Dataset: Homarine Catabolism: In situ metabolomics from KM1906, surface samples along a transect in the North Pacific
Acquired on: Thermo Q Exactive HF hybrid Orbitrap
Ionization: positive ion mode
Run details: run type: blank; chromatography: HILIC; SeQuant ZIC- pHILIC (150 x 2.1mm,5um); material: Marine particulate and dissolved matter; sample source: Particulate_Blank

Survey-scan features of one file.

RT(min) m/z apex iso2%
0.09 94.066 1.8e6 -
0.09 80.050 1.1e6 -
0.09 129.102 9.4e5 -
0.09 183.029 8.5e5 -
0.09 182.032 8.0e5 -
0.09 95.044 6.7e5 -
0.09 99.092 6.7e5 -
0.09 118.035 6.7e5 -
0.09 83.038 6.2e5 -
0.09 83.537 5.3e5 -
0.09 171.149 5.3e5 -
0.09 197.009 5.3e5 -
0.09 122.007 4.6e5 -
0.09 73.532 4.4e5 -
0.09 94.547 4.3e5 -
0.09 102.092 4.2e5 -
0.09 144.138 4.0e5 -
0.09 90.092 2.5e5 -
0.09 184.030 2.2e5 -
0.09 60.056 1.7e5 -
0.09 71.050 1.3e5 -
0.09 68.050 1.3e5 -
0.11 74.097 3.3e7 -
0.11 164.067 5.1e6 14
0.11 141.051 4.5e6 12
0.11 131.118 3.6e6 -
0.11 124.041 3.2e6 -
0.11 139.018 1.6e6 -
0.11 75.094 1.2e5 -
0.11 180.045 1.2e5 -
0.12 93.022 3.7e5 -
0.14 89.108 4.5e5 -
0.14 286.117 2.9e5 -
0.14 288.113 1.3e5 -
0.14 241.060 1.3e5 -
0.15 324.077 1.2e6 -
0.15 369.135 3.9e5 -
0.15 397.166 3.2e5 -
0.15 383.400 3.1e5 -
0.15 365.104 3.0e5 -
0.15 144.982 2.8e5 -
0.15 410.162 2.3e5 -
0.15 130.159 1.7e5 -
0.15 423.157 1.5e5 -
0.15 438.193 1.5e5 -
0.15 368.425 1.4e5 -
0.17 83.061 6.3e5 -
0.17 194.085 5.7e5 -
0.17 363.088 3.3e5 -
0.17 520.356 2.9e5 -
0.17 95.019 1.5e5 -
0.17 408.146 1.5e5 -
0.18 431.385 1.3e5 -
0.20 339.265 4.9e5 -
0.20 89.108 2.7e5 -
0.23 309.041 7.3e5 -
0.23 354.099 1.8e5 -
0.24 342.108 1.2e5 -
0.31 296.046 1.1e7 -
0.31 341.104 1.5e6 -
0.34 269.035 1.2e6 -
0.52 100.076 3.1e5 -
0.65 94.046 4.5e5 -
0.66 100.076 2.9e5 -
0.66 207.018 1.8e5 -
0.66 95.025 1.7e5 -
0.91 85.077 1.6e5 -
0.92 89.108 1.6e5 -
1.02 139.988 1.3e5 -
1.03 100.076 4.3e5 -
1.03 70.066 3.8e5 -
1.03 369.135 2.9e5 -
1.03 112.062 2.7e5 -
1.05 95.061 1.6e5 -
1.05 382.130 1.2e5 -
1.08 70.066 3.7e5 -
1.15 131.118 4.5e5 -
1.19 207.124 6.3e5 -
1.19 193.002 1.2e5 -
1.41 94.046 4.1e5 -
1.46 112.076 2.8e5 -
1.51 311.186 5.0e5 3
1.51 356.243 4.3e5 -
1.52 432.238 2.0e5 -
1.52 415.212 1.5e5 -
1.54 98.985 2.4e5 -
1.54 460.270 1.9e5 -
1.55 300.217 2.4e5 -
1.55 255.159 1.3e5 -
1.57 131.118 3.6e5 -
1.57 211.110 1.2e5 -
1.61 149.023 5.8e5 -
1.63 223.097 1.5e5 -
1.64 259.148 2.8e5 -
1.66 158.154 1.9e5 -
1.72 163.133 2.2e6 -
1.74 180.160 4.0e5 -
1.74 107.071 2.9e5 -
1.74 112.076 2.3e5 -
1.74 89.060 1.3e5 -
1.75 131.118 3.7e5 -
1.80 198.185 9.5e5 -
1.80 226.180 5.1e5 -
1.80 244.191 4.1e5 -
1.80 94.046 4.1e5 -
1.80 196.170 2.5e5 -
1.80 289.249 2.3e5 -
1.80 264.160 1.1e5 -
1.82 172.133 2.9e5 -
1.82 144.138 1.3e5 -
1.83 432.281 4.4e5 -
1.83 109.102 1.5e5 -
1.85 102.092 2.8e5 -
1.86 388.254 1.3e6 4
1.86 184.170 3.7e5 -
1.86 130.159 1.8e5 -
1.88 135.102 1.5e5 -
1.89 344.228 1.5e6 2
1.89 327.202 2.3e5 -
1.89 302.196 1.4e5 -
1.92 212.165 1.2e5 -
1.96 300.202 9.0e5 -
1.96 283.175 4.5e5 -
1.96 100.076 3.0e5 -
1.97 166.098 1.3e5 -
2.02 301.115 3.4e5 -
2.03 239.149 7.7e5 -
2.03 256.176 3.1e5 -
2.03 180.102 2.9e5 -
2.06 100.076 4.4e5 -
2.10 198.149 1.0e5 -
2.13 91.055 1.9e5 -
2.13 143.058 1.3e5 -
2.13 115.095 1.2e5 -
2.14 186.113 1.5e6 -
2.14 195.123 1.1e6 -
2.14 115.123 3.6e5 -
2.14 226.144 3.1e5 -
2.14 212.149 1.6e5 -
2.17 96.081 4.4e5 -
2.20 95.025 1.6e5 -
2.20 172.097 1.6e5 -
2.22 202.180 1.3e6 -
2.22 284.197 6.7e5 -
2.22 183.102 6.3e5 -
2.22 246.170 5.5e5 -
2.22 116.107 4.0e5 -
2.22 147.081 2.0e5 -
2.23 239.139 9.8e5 -
2.23 227.175 5.4e5 -
2.23 178.086 3.9e5 -
2.23 91.055 3.2e5 -
2.23 198.113 2.5e5 -
2.23 137.096 1.7e5 -
2.23 280.155 1.4e5 -
2.23 109.053 1.4e5 -
2.25 182.118 1.8e6 -
2.25 151.097 1.2e6 -
2.25 286.128 9.5e5 -
2.25 284.149 5.4e5 -
2.25 168.123 5.0e5 -
2.25 119.086 2.5e5 -
2.25 165.114 1.9e5 -
2.25 282.170 1.7e5 -
2.25 123.081 1.5e5 -
2.25 314.183 1.4e5 -
2.25 271.159 1.4e5 -
2.25 571.249 1.2e5 -
2.25 287.125 1.2e5 -
2.25 184.133 1.2e5 -
2.25 89.060 1.1e5 -
2.26 124.087 2.4e6 2
2.26 247.167 2.3e6 -
2.26 319.126 9.1e5 -
2.26 100.076 6.7e5 -
2.26 165.091 3.9e5 -
2.26 218.139 2.9e5 -
2.26 225.134 1.2e5 -
2.28 170.118 4.7e5 -
2.28 188.128 3.6e5 -
2.28 233.186 3.1e5 -
2.28 142.123 2.1e5 -
2.29 97.992 2.1e5 -
2.29 82.014 1.2e5 -
2.29 164.107 1.2e5 -
2.29 141.114 1.1e5 -
2.31 200.128 6.2e5 -
2.31 141.051 3.7e5 -
2.31 125.038 2.6e5 -
2.31 124.041 2.3e5 -
2.31 225.207 1.8e5 -
2.32 125.071 5.1e5 -
2.36 94.046 6.9e5 -
2.37 241.105 3.2e5 -
2.40 149.014 1.5e5 -
2.40 357.968 1.4e5 -
2.42 264.181 1.3e5 -
2.43 353.936 1.1e6 48
2.43 130.159 1.8e5 -
2.43 398.994 1.8e5 -
2.43 411.989 1.2e5 -
2.43 270.134 1.2e5 -
2.45 144.982 3.0e6 44
2.45 233.915 5.7e5 87
2.46 237.911 1.3e5 -
2.51 96.045 1.4e5 -
2.52 115.123 3.5e5 -
2.52 165.067 1.1e5 -
2.60 124.087 4.3e5 -
2.62 124.041 1.5e5 -
2.75 97.040 1.5e5 -
2.85 168.096 4.2e5 -
2.86 115.123 3.6e5 -
2.89 96.081 4.3e5 -
2.99 131.076 1.1e5 -
3.00 116.107 3.5e5 -
3.02 125.071 2.0e5 -
3.09 116.071 2.5e5 -
3.14 116.107 3.3e5 -
3.17 112.062 1.3e5 -
3.19 70.066 2.7e5 -
3.20 121.040 1.8e5 -
3.23 128.071 1.3e5 -
3.26 139.050 1.4e5 -
3.36 172.087 1.2e5 -
3.39 94.046 4.3e5 -
3.42 171.084 1.5e6 -
3.42 153.074 7.0e5 -
3.42 72.081 4.4e5 -
3.49 124.039 1.1e5 -
3.51 116.107 3.6e5 -
3.60 150.113 2.9e5 -
3.72 116.107 3.6e5 -
3.82 72.081 4.0e5 -
3.88 118.123 1.5e5 -
3.94 70.066 2.3e5 -
4.17 112.076 1.8e5 -
4.18 125.071 2.4e5 -
4.20 115.123 3.1e5 -
4.31 383.153 1.8e5 -
4.46 132.102 3.3e5 -
4.58 94.046 4.6e5 -
4.62 273.089 5.7e5 -
4.66 116.107 3.6e5 -
4.71 72.081 3.4e5 -
4.79 136.062 1.5e5 -
4.86 128.131 1.1e5 -
4.97 116.107 3.3e5 -
5.02 128.131 1.3e5 -
5.06 174.137 2.0e5 -
5.26 90.092 2.6e5 -
5.29 94.046 4.8e5 -
5.29 97.084 2.1e5 -
5.32 116.107 3.3e5 -
5.40 95.024 1.8e5 -
5.43 97.084 5.6e5 -
5.43 140.068 2.7e5 -
5.49 97.084 7.3e5 -
5.52 72.081 4.4e5 -
5.55 70.066 2.8e5 -
5.55 112.062 1.4e5 -
5.61 143.083 3.0e6 -
5.61 199.127 1.3e6 -
5.61 97.084 1.0e6 -
5.61 142.071 5.9e5 -
5.61 312.041 1.7e5 -
5.61 313.143 1.2e5 -
5.61 492.324 1.2e5 -
5.63 94.046 4.8e5 -
5.63 234.077 2.0e5 -
5.64 200.134 3.5e5 -
5.64 98.091 3.1e5 -
5.64 102.092 2.0e5 -
5.66 141.074 1.2e8 1
5.66 142.080 3.7e7 -
5.66 83.061 1.2e6 -
5.66 272.970 2.6e5 -
5.66 96.045 1.5e5 -
5.66 138.055 1.2e5 -
5.66 227.295 1.1e5 -
5.67 140.068 4.9e5 -
5.67 144.084 2.3e5 -
5.67 277.199 1.8e5 -
5.67 118.123 1.4e5 -
5.69 140.639 1.2e5 -
5.70 91.030 1.1e5 -
5.73 119.069 1.3e5 -
5.75 156.138 1.5e5 -
5.75 119.061 1.1e5 -
5.76 111.092 7.1e5 -
5.78 94.066 1.6e5 -
5.81 92.037 1.3e6 -
5.81 81.045 1.5e5 -
5.84 166.098 1.4e5 -
5.84 91.030 1.2e5 -
5.86 83.061 1.0e6 -
5.86 139.123 3.9e5 -
5.86 391.284 1.9e5 -
5.89 61.040 4.8e5 -
5.92 119.069 1.2e5 -
5.95 96.081 3.5e5 -
6.01 116.107 3.4e5 -
6.04 241.155 1.1e5 -
6.35 247.167 5.6e5 -
6.36 125.071 2.7e5 -
6.39 124.087 8.2e5 -
6.55 124.041 1.8e5 -
6.70 132.102 2.7e5 -
6.70 125.038 2.7e5 -
6.72 96.081 3.0e5 -
6.84 84.126 2.2e5 -
6.85 225.207 1.6e5 -
6.88 184.064 2.4e5 -
6.91 136.051 2.8e5 -
6.91 130.159 1.9e5 -
6.93 127.073 6.2e5 -
6.93 139.123 3.5e5 -
6.93 335.113 2.9e5 -
6.95 84.126 3.0e5 -
6.96 85.133 4.0e7 -
6.96 118.052 3.0e5 -
6.96 225.199 1.4e5 -
6.98 66.116 2.6e6 -
6.98 169.257 1.5e6 -
6.98 68.130 1.0e6 -
6.98 86.130 1.9e5 -
7.01 419.238 5.0e5 -
7.01 393.166 3.7e5 -
7.02 153.077 1.2e6 5
7.02 114.092 6.3e5 -
7.02 95.044 1.5e5 -
7.02 139.030 1.4e5 -
7.02 94.546 1.2e5 -
7.07 117.049 1.9e7 2
7.07 233.089 1.4e6 4
7.07 124.087 7.3e5 -
7.07 112.051 1.6e5 -
7.07 99.025 1.6e5 -
7.08 116.052 4.8e5 -
7.14 124.087 6.5e5 -
7.14 87.094 3.3e5 -
7.17 94.546 1.3e5 -
7.19 133.099 8.7e5 -
7.20 132.102 2.6e5 -
7.23 163.075 1.1e5 -
7.25 124.087 6.2e5 -
7.25 97.084 3.1e5 -
7.28 399.109 1.1e5 -
7.29 125.071 2.4e5 -
7.32 181.011 6.0e7 -
7.32 180.008 1.1e6 -
7.32 123.097 4.8e5 -
7.34 118.065 1.4e6 -
7.35 125.038 5.5e5 -
7.35 119.992 1.3e5 -
7.37 165.988 1.0e5 -
7.38 94.546 1.3e5 -
7.43 123.103 2.9e5 -
7.43 75.056 2.5e5 -
7.44 126.104 1.5e5 -
7.46 227.980 2.8e5 -
7.46 172.116 1.2e5 -
7.47 123.097 9.9e5 -
7.47 186.954 1.1e5 -
7.50 182.153 1.1e5 -
7.52 124.100 4.0e7 -
7.52 118.086 4.3e6 -
7.52 118.065 1.3e6 -
7.52 94.546 1.8e5 -
7.53 123.103 3.5e5 -
7.53 139.143 1.9e5 -
7.55 225.982 2.6e5 -
7.56 97.992 3.6e5 -
7.56 141.113 1.3e5 -
7.58 92.037 1.0e6 -
7.64 190.107 7.1e5 -
7.64 184.956 1.0e5 -
7.67 94.066 1.1e5 -
7.73 139.143 3.1e5 -
7.79 139.050 1.8e5 -
7.82 139.143 4.2e5 -
7.82 93.138 1.1e5 -
7.87 354.051 2.0e5 -
7.93 112.062 1.7e5 -
7.93 142.052 1.2e5 -
7.93 122.006 1.2e5 -
7.93 318.112 1.1e5 -
7.95 111.092 4.9e5 -
7.95 100.076 2.3e5 -
7.95 143.049 1.4e5 -
7.96 118.065 1.4e6 -
7.96 72.081 3.7e5 -
7.98 70.066 2.9e5 -
7.99 165.067 3.0e5 -
7.99 181.031 1.7e5 -
8.05 82.014 3.2e5 -
8.05 86.061 3.2e5 -
8.07 105.074 1.3e5 -
8.08 124.041 6.4e5 -
8.08 97.992 5.1e5 -
